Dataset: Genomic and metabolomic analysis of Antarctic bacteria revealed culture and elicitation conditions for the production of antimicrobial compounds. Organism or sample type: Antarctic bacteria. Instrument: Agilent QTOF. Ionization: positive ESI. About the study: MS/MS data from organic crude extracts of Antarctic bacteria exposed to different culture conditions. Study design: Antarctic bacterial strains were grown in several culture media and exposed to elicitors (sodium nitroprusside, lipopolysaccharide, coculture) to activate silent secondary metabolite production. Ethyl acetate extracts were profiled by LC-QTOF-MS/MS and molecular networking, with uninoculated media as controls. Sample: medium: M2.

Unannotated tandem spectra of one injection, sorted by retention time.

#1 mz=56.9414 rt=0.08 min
very strong (above 60% of base peak): 55.9342
weak (below 5%): 56.4647

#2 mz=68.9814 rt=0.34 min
very strong (above 60% of base peak): 55.9330

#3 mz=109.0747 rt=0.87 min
very strong (above 60% of base peak): 55.9220
strong (25-60%): 53.0266
medium (5-25%): 51.0116	54.0208
weak (below 5%): 80.0324	67.0259	53.9270

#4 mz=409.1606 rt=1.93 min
very strong (above 60% of base peak): 155.0590	135.0281
strong (25-60%): 152.0578	94.0625	123.0677	278.1006	132.0397	106.0657	264.0946	130.0605	168.0802	198.0900	59.0106	168.0387

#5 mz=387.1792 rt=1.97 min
very strong (above 60% of base peak): 105.0582
strong (25-60%): 79.0455	77.0299
medium (5-25%): 103.0425	106.0614	91.0439
weak (below 5%): 78.0337	65.0324	51.0170	80.0479	93.0618	53.0331	104.0467

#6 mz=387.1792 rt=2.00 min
very strong (above 60% of base peak): 105.0583	77.0297
strong (25-60%): 79.0450
medium (5-25%): 106.0615	103.0424	91.0438
weak (below 5%): 51.0167	69.0260	93.0566	78.0320	57.0253	80.0484	104.0472

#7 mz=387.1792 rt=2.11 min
very strong (above 60% of base peak): 105.0585
strong (25-60%): 79.0451	77.0290	103.0420
medium (5-25%): 106.0619	91.0434
weak (below 5%): 51.0154	78.0309	65.0312	107.0641

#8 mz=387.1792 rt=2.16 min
very strong (above 60% of base peak): 105.0577
strong (25-60%): 79.0449	77.0293	103.0422
medium (5-25%): 106.0602	91.0432
weak (below 5%): 80.0476	53.0322	51.0167	104.0466	119.0293

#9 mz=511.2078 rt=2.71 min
very strong (above 60% of base peak): 195.0638	323.0752	70.0539
strong (25-60%): 169.0625	325.0335	335.0627	94.0523	451.0630	102.0759	133.0296	77.0276	284.0642	433.8624	333.0688

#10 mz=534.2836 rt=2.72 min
very strong (above 60% of base peak): 105.0581
medium (5-25%): 93.0582	79.0452	55.0474	69.0262	106.0608	91.0451	119.0375	85.0186	83.0386	77.0299
weak (below 5%): 301.1012	103.0419	67.0462

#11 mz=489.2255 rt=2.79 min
very strong (above 60% of base peak): 105.0684
medium (5-25%): 79.0532	106.0718	103.0523	77.0374	91.0524
weak (below 5%): 119.0469	80.0554	69.0700
